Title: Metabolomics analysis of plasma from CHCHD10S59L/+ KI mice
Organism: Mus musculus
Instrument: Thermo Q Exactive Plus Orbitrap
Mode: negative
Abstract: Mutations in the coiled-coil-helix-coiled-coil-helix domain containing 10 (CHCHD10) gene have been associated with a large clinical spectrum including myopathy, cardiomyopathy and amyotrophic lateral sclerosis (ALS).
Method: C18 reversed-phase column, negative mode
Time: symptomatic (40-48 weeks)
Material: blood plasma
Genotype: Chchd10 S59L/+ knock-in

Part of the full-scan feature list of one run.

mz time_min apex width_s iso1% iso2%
269.067 6.65 6.0e5 4 14 -
118.926 6.68 2.7e5 2 - -
99.925 6.69 7.2e5 3 - -
132.922 6.72 2.4e5 113 - -
202.108 6.73 6.6e5 4 10 -
321.149 6.77 6.6e5 3 14 4
118.926 6.77 2.7e5 4 - -
182.045 6.78 9.6e5 3 10 -
123.031 6.78 4.5e5 3 7 5
122.024 6.78 2.2e5 6 - -
372.974 6.78 2.0e5 3 16 -
250.034 6.78 6.3e5 3 11 -
206.043 6.78 1.8e5 3 - -
289.051 6.79 1.8e5 4 - -
102.956 6.80 2.7e5 39 - -
118.926 6.81 2.8e5 1 - -
99.925 6.83 7.5e5 24 - -
96.968 6.83 3.7e5 128 - -
118.926 6.83 2.7e5 1 - -
113.925 6.83 4.3e5 63 - -
134.874 6.84 2.6e5 155 - -
127.039 6.86 5.3e5 4 6 -
118.926 6.88 2.5e5 1 - -
244.119 6.90 3.8e5 6 14 -
118.926 6.91 2.8e5 3 - -
175.097 6.91 2.0e5 4 - -
119.034 6.92 5.1e5 62 - -
279.102 6.92 3.1e5 3 13 -
131.034 6.92 3.8e5 77 - -
293.115 6.95 1.2e6 4 17 -
315.097 6.95 1.9e5 3 18 -
118.926 6.96 2.7e5 2 - -
251.114 6.96 2.6e5 8 - -
143.070 6.98 2.1e5 3 - -
118.926 7.00 2.8e5 4 - -
144.923 7.00 8.9e5 114 - -
226.070 7.01 9.5e5 4 9 -
74.023 7.01 2.1e5 4 - -
206.046 7.02 3.4e5 3 - -
109.028 7.05 7.2e5 11 - -
246.992 7.06 2.6e5 9 12 -
189.989 7.06 8.5e5 10 - -
190.982 7.06 5.7e5 10 - -
207.836 7.10 6.1e5 81 - -
157.862 7.10 3.7e5 144 - -
125.872 7.10 2.0e5 64 - -
425.103 7.10 1.8e5 3 - -
308.009 7.10 9.7e5 4 13 4
368.979 7.10 6.7e5 5 16 -
130.943 7.10 5.7e5 62 - -
179.047 7.10 3.8e5 4 - -
263.029 7.10 2.1e5 5 - -
358.951 7.10 1.8e5 4 - -
277.976 7.11 9.7e5 4 - -
236.010 7.11 9.6e5 4 10 -
340.984 7.11 5.0e5 5 17 -
348.922 7.11 4.9e5 3 13 58
338.893 7.11 4.5e5 3 14 105
306.979 7.11 3.4e5 3 12 -
375.997 7.11 2.5e5 5 - -
311.918 7.11 2.2e5 3 - -
132.044 7.11 2.0e5 4 - -
279.976 7.11 1.9e5 5 18 43
441.062 7.11 1.9e5 3 28 -
447.079 7.11 1.8e5 3 22 -
390.961 7.11 1.7e5 5 - -
357.110 7.11 1.0e6 3 24 -
355.000 7.11 5.8e5 4 15 -
314.026 7.11 5.2e5 5 13 -
322.974 7.11 4.6e5 5 - -
317.969 7.11 3.7e5 3 17 -
148.039 7.11 3.3e5 4 - -
313.915 7.11 2.6e5 3 15 65
320.927 7.11 1.7e5 2 - -
296.951 7.12 2.6e5 3 - -
290.065 7.12 1.9e5 5 - -
197.807 7.12 1.8e5 5 - -
262.012 7.12 3.3e5 5 - -
238.007 7.12 3.1e5 5 - -
327.166 7.13 2.3e5 3 15 -
220.065 7.14 1.7e5 4 - -
217.865 7.15 5.6e5 157 - -
122.893 7.15 3.8e5 68 - -
189.076 7.15 1.8e5 53 - -
113.925 7.15 4.3e5 3 - -
215.868 7.16 7.6e5 158 - -
234.077 7.16 2.9e5 4 16 -
261.008 7.18 8.8e5 6 - -
118.926 7.19 2.6e5 1 - -
244.119 7.26 3.3e5 6 - -
252.088 7.27 4.6e5 3 13 -
314.173 7.29 2.3e5 4 - -
201.076 7.30 3.3e5 20 - -
111.080 7.31 2.3e5 3 - -
363.026 7.31 2.2e5 3 - -
180.033 7.32 9.1e5 7 6 5
203.092 7.32 2.0e5 11 - -
118.926 7.34 2.7e5 1 - -
118.926 7.36 2.8e5 1 - -
217.017 7.39 5.5e5 5 8 -
